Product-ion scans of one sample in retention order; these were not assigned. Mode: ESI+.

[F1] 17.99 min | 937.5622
      Product m/z RelativeIntensity
         937.5626               100
         935.5665                 5
         396.1567                 4
         365.1489                 6
         351.1328                 6
         350.1292                 6
         338.1267                 5
         337.1193                 8
         336.1128                 7
         293.2188                 3
         284.0909                 3
         265.1898                 4
         264.1924                 3
         262.2144                 3
         256.0614                 4
         238.0498                 4
         178.1199                 3

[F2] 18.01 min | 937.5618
      Product m/z RelativeIntensity
         937.5609               100
         935.5643                 6
         368.1266                 5
         365.1476                 5
         364.1430                 6
         352.1394                 6
         351.1324                 5
         350.1306                 5
         338.1264                 7
         337.1173                 7
         336.1123                 8
         293.2208                 4
         279.2050                 4
         276.1943                 3
         265.1895                 5
         264.1923                 3
         262.2133                 3
         260.1972                 3
         256.0596                 3
         250.1784                 3
         248.1981                 3
         248.1609                 3
         238.0499                 4
         237.0413                 3
         236.0343                 3
         234.1821                 4
         178.1200                 5

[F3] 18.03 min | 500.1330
      Product m/z RelativeIntensity
         500.1332               100
         319.0478                18
         318.0517                 9
         317.0488                65
         309.0520                15
         308.0567                 7
         307.0538                55
         306.0454                 9
         305.0317                13
         304.0357                 4
         303.0334                46
         301.0543                 4
         295.0353                 9
         293.0381                33
         292.0307                 3
         291.0553                 6
         289.0418                11
         287.0393                 7
         277.0424                 7
         275.0272                10
         271.0316                 8
         259.0080                 6
         257.0148                 6
         256.9925                 6
         249.0111                 4
         246.9950                 4
         209.1106                 8
         207.0946                 6
         195.0946                 7
         194.0861                 5
         193.0785                12
         179.0637                 6
         175.1236                 2

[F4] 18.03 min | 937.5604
      Product m/z RelativeIntensity
         937.5624               100
         935.5681                 5
         368.1241                 4
         366.1558                 5
         365.1480                 5
         364.1434                 4
         352.1407                 6
         351.1324                 7
         350.1278                 5
         338.1256                 6
         337.1171                 6
         336.1113                 6
         279.2054                 3
         265.1880                 3
         264.1922                 5
         256.0619                 4
         254.0437                 3
         252.0646                 2
         250.1783                 3
         238.0494                 3
         237.0394                 3
         234.1830                 4

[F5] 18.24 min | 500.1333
      Product m/z RelativeIntensity
         500.1331               100
         319.0479                13
         317.0486                41
         309.0511                10
         307.0539                38
         306.0455                 6
         305.0322                11
         304.0356                 5
         303.0333                39
         301.0550                 5
         295.0358                10
         293.0381                39
         292.0275                 4
         289.0417                 8
         275.0264                 9
         257.0163                 5
         209.1107                 6
         195.0949                 6
         193.0804                 8
         179.0636                 8

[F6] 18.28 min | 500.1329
      Product m/z RelativeIntensity
         500.1329               100
         319.0466                20
         318.0525                 9
         317.0489                67
         309.0519                12
         308.0543                 6
         307.0534                40
         306.0446                 8
         305.0313                20
         304.0356                 7
         303.0335                67
         301.0545                 6
         295.0353                12
         294.0370                 7
         293.0380                42
         292.0301                 7
         291.0557                 7
         289.0422                13
         287.0373                 8
         285.0228                 3
         277.0412                 7
         275.0262                12
         271.0329                 5
         260.0039                 2
         257.0172                 5
         209.1107                 8
         207.0942                 4
         195.0948                 6
         194.0862                 3
         193.0789                10
         179.0634                 9

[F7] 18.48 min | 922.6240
      Product m/z RelativeIntensity
         922.6246               100
         849.5728                 5
         736.4886                 4
         709.4625                 4
         708.4583                10
         640.4003                 3
         639.4005                 8
         471.2740                 2
         453.2636                 5
         425.2310                 4
         384.2049                15
         356.1747                 9
         354.2072                 4
         326.1764                 3
         311.1532                 3
         240.2310                 3

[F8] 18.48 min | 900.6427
      Product m/z RelativeIntensity
         628.4404                18
         627.4367                47
         600.4099                29
         599.4064               100
         431.2831                 6
         413.2697                 5
         385.2361                 4
         363.2254                 4
         362.2232                24
         345.2148                13
         344.2123                92
         334.1917                13
         317.1843                 7
         316.1811                48
         240.2320                18
         212.2008                 5

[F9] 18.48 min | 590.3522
      Product m/z RelativeIntensity
         504.2256                 7
         274.2123                 8
         245.2175                14
         244.2148               100
         227.2108                12
         189.1364                 5
         157.1461                35

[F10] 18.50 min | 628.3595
      Product m/z RelativeIntensity
         628.3578               100
         599.3636                32
         598.3607                89
         569.3659                24
         568.3624                68
         457.3092                 5
         401.2451                16
         387.2310                10
         383.2338                14
         369.2191                 7
         357.1486                 7
         344.2132                 7
         329.1163                11
         327.1733                11
         325.1546                16
         324.1506                13
         313.1676                10
         312.1612                 8
         299.1406                12
         297.1253                20
         296.1166                16
         288.1129                10
         285.1357                10
         284.1312                 9
         270.1037                 8
         267.1284                10
         260.0820                12
         258.0790                 6
         244.0977                 7
         242.0721                18
         240.2316                15
         240.0674                 9
         226.0897                 6
         212.2016                 8
         155.1423                11
          72.9368                 6

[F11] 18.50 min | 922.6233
      Product m/z RelativeIntensity
         922.6235               100
         849.5702                 4
         736.4877                 4
         709.4625                 3
         708.4576                 8
         667.4323                 3
         639.3977                 8
         471.2747                 3
         453.2614                 6
         425.2291                 3
         385.2077                 3
         384.2052                17
         357.1762                 2
         356.1734                 9
         354.2075                 5
         326.1750                 2
         311.1514                 4
         283.1204                 2
         240.2328                 3

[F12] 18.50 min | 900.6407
      Product m/z RelativeIntensity
         628.4401                14
         627.4370                44
         601.4114                 4
         600.4081                26
         599.4056               100
         431.2806                 5
         413.2687                 4
         385.2394                 3
         363.2258                 4
         362.2231                25
         345.2148                10
         344.2118                81
         334.1912                11
         317.1834                 7
         316.1813                49
         241.2346                 3
         240.2319                15
         212.2010                 5

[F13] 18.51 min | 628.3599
      Product m/z RelativeIntensity
         628.3593               100
         599.3629                25
         598.3613                85
         569.3649                19
         568.3646                66
         455.2925                 9
         401.2473                23
         387.2316                13
         383.2350                19
         369.2187                 9
         357.1484                12
         344.2131                10
         329.1163                14
         327.1736                11
         325.1574                26
         324.1496                19
         313.1695                11
         312.1622                 9
         299.1407                15
         297.1251                24
         296.1185                22
         295.1572                18
         285.1371                14
         284.1299                12
         270.1031                15
         267.1266                12
         260.0820                16
         244.0979                 9
         242.0722                18
         240.2313                24
         240.0681                10
         226.0877                 9
         216.0678                 9
         212.2014                10
         155.1425                11
          86.0967                 9

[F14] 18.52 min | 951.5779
      Product m/z RelativeIntensity
         951.5761               100
         949.5808                 5
         651.3497                 4
         397.1614                 3
         396.1566                 6
         394.1412                 3
         383.1609                 4
         382.1544                 2
         380.1607                 3
         368.1242                 4
         366.1573                 9
         366.1093                 2
         365.1500                10
         364.1424                10
         350.1379                 3
         338.1267                 4
         337.1180                 7
         336.1110                 7
         322.2103                 4
         293.2194                 8
         284.0915                 3
         282.0764                 3
         278.2086                 7
         276.1937                 6
         266.0811                 5
         265.1886                 4
         265.0711                 3
         264.0646                 4
         262.2136                 5
         260.1971                 4
         250.1791                 4
         247.0621                 3
         234.1817                 3
         206.1510                 4
         198.9899                 4
         180.9804                 3

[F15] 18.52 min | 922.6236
      Product m/z RelativeIntensity
         922.6251               100
         849.5701                 5
         736.4897                 4
         708.4576                 8
         667.4321                 4
         640.4014                 4
         639.4000                 8
         453.2614                 4
         384.2049                15
         356.1738                10
         354.2077                 4
         240.2323                 4

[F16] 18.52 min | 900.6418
      Product m/z RelativeIntensity
         628.4401                14
         627.4362                40
         600.4087                28
         599.4055               100
         431.2802                 5
         413.2697                 4
         363.2281                 5
         362.2239                23
         345.2170                14
         344.2118                75
         334.1917                15
         317.1837                 7
         316.1810                44
         240.2316                16
         212.2017                 6

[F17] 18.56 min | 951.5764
      Product m/z RelativeIntensity
         951.5776               100
         949.5822                 6
         651.3501                 5
         397.1600                 4
         396.1559                 9
         394.1403                 4
         383.1587                 5
         382.1524                 4
         369.1313                 4
         368.1239                 5
         366.1563                12
         365.1490                14
         364.1425                15
         350.1375                 5
         338.1252                 7
         337.1176                 9
         336.1106                 9
         322.2098                 6
         293.2209                 7
         284.0915                 5
         282.0761                 4
         278.2096                10
         276.1945                 7
         266.0809                 6
         265.1896                 6
         265.0711                 5
         264.0656                 7
         262.2134                10
         260.1978                 5
         250.1784                 5
         247.0618                 4
         234.1835                 4
         206.1511                 5
         198.9898                 6
         180.9795                 4
         152.9476                 4

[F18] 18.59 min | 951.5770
      Product m/z RelativeIntensity
         951.5799               100
         949.5876                 6
         396.1557                 5
         394.1402                 3
         383.1595                 4
         366.1552                 8
         365.1483                 9
         364.1406                 9
         338.1273                 4
         337.1180                 6
         336.1116                 5
         322.2093                 3
         293.2209                 5
         284.0919                 3
         282.0749                 2
         278.2090                 7
         276.1937                 4
         265.1897                 3
         264.0653                 4
         262.2144                 5
         260.1985                 3
         250.1791                 4
         248.1624                 3
         234.1829                 3
         198.9904                 4

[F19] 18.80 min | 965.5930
      Product m/z RelativeIntensity
         965.5923               100
         396.1554                 5
         366.1538                 9
         365.1476                11
         364.1438                10
         278.2082                 7
         276.1911                 5
         264.1931                 5

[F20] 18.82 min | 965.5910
      Product m/z RelativeIntensity
         965.5923               100
         366.1563                 9
         365.1467                11
         364.1425                 8
         351.1360                 7
         350.1328                 7
         293.2202                 5
         284.0912                 5
         279.2055                 4
         278.2092                 7
         276.1935                 6
         262.2144                 7
         247.0620                 4

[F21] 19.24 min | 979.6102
      Product m/z RelativeIntensity
         979.6089               100
         977.6154                 5
         679.3815                 5
         413.1558                 4
         397.1605                 3
         396.1570                 9
         394.1410                 5
         383.1599                 6
         382.1529                 4
         366.1558                12
         365.1490                19
         364.1416                13
         350.1379                 4
         322.2104                 4
         293.2206                11
         292.1891                 4
         284.0929                 6
         278.2091                12
         276.1922                 9
         266.0808                 4
         264.0652                 6
         262.2138                 9
         260.1992                 5
         247.0623                 3
         206.1508                 4
         198.9898                 4

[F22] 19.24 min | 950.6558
      Product m/z RelativeIntensity
         950.6556               100
         877.5980                 6
         736.4849                14
         667.4272                10
         453.2614                 5
         384.2045                21
         354.2057                 6
         311.1534                 5

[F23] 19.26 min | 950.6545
      Product m/z RelativeIntensity
         950.6542               100
         736.4869                14
         667.4306                11
         471.2718                 4
         453.2622                 5
         384.2048                19
         354.2071                 5
         311.1523                 5
         240.2345                 4

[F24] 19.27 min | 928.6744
      Product m/z RelativeIntensity
         629.4451                 5
         628.4425                31
         627.4382               100
         431.2812                 5
         413.2701                 4
         363.2262                 4
         362.2242                21
         345.2175                11
         344.2127                74
         240.2322                12

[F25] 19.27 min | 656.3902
      Product m/z RelativeIntensity
         656.3894               100
         627.3940                24
         626.3920                72
         597.3974                19
         596.3940                52
         465.3133                 7
         429.2771                18
         415.2628                10
         411.2653                16
         397.2506                 9
         357.1459                21
         343.1675                 7
         327.1713                22
         326.1618                12
         325.1558                46
         324.1485                36
         313.1684                19
         312.1613                16
         311.1550                 7
         309.1618                10
         296.1643                 9
         295.1577                26
         294.1499                10
         293.1425                 8
         288.1130                16
         286.1106                 7
         272.0943                12
         270.1020                27
         268.0990                14
         257.1044                 7
         244.0990                10
         240.2318                21
         226.0878                13
         222.2206                 7
         172.1687                 7
         155.1425                12

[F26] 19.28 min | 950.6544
      Product m/z RelativeIntensity
         950.6553               100
         736.4857                12
         667.4299                11
         453.2639                 4
         384.2056                19
         311.1509                 4

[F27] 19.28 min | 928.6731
      Product m/z RelativeIntensity
         629.4429                 5
         628.4400                33
         627.4374               100
         431.2827                 5
         413.2664                 4
         362.2239                29
         345.2142                13
         344.2122                88
         240.2318                17

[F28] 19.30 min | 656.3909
      Product m/z RelativeIntensity
         656.3900               100
         627.3947                26
         626.3925                68
         597.3987                19
         596.3945                52
         483.3254                 7
         465.3149                 7
         429.2780                16
         415.2618                11
         411.2646                20
         397.2507                 8
         357.1477                19
         327.1726                22
         326.1617                12
         325.1563                49
         324.1489                34
         313.1678                18
         312.1617                16
         311.1759                 7
         311.1524                 8
         310.1468                 7
         309.1613                11
         296.1637                 9
         295.1587                28
         294.1516                 7
         288.1136                15
         286.1107                 7
         272.0937                11
         270.1022                29
         268.0995                16
         244.0988                10
         240.2316                20
         240.1032                 7
         226.0887                14
         172.1691                 6
         155.1430                11

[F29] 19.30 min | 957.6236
      Product m/z RelativeIntensity
         658.3933                 5
         657.3926                34
         656.3896               100
         654.3950                 7
         596.3942                11
         373.1657                 5
         327.1717                 4
         325.1572                10
         324.1504                 4
         311.1521                 5

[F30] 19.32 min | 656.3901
      Product m/z RelativeIntensity
         656.3909               100
         627.3956                25
         626.3934                72
         597.3983                18
         596.3953                54
         483.3245                 6
         465.3124                 6
         429.2779                17
         415.2620                11
         411.2648                16
         397.2498                 7
         357.1465                20
         343.1672                 6
         327.1720                22
         326.1603                13
         325.1559                49
         324.1492                31
         313.1682                21
         312.1611                15
         311.1544                 7
         310.1450                 6
         309.1621                11
         296.1630                10
         295.1585                27
         294.1501                 7
         288.1129                18
         286.1098                 6
         272.0934                 8
         270.1020                27
         268.0992                13
         257.1052                 6
         244.0987                12
         240.2321                20
         226.0881                15
         222.2209                 7
         155.1423                 9

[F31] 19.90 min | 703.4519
      Product m/z RelativeIntensity
         703.4516               100
         119.0850                 3

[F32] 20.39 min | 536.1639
      Product m/z RelativeIntensity
         536.1631                17
         520.1390                 6
         519.1380                20
         505.1063                 6
         504.1071                10
         503.1062                26
         415.0363                 9
         344.9768                13
         341.0166                 4
         327.9669                 4
         326.9663                12
         301.0591                 8
         300.0617                14
         299.0614                69
         283.0482                10
         282.0511                21
         281.0508               100
         239.0960                 5
         225.0437                10
         223.0646                 7
         221.0839                15
         207.0326                 9
         167.0551                 9
         150.0449                 6
         149.0446                40
         148.0659                 7
         147.0653                57
          73.0466                39

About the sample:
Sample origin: Burkholderia
Instrument: impact
Time: 48 h
Strain: Burkholderia cenocepacia K56-2
Medium: LB
Extract: solid-phase extraction
Study: Burkholderia trimethoprim LB
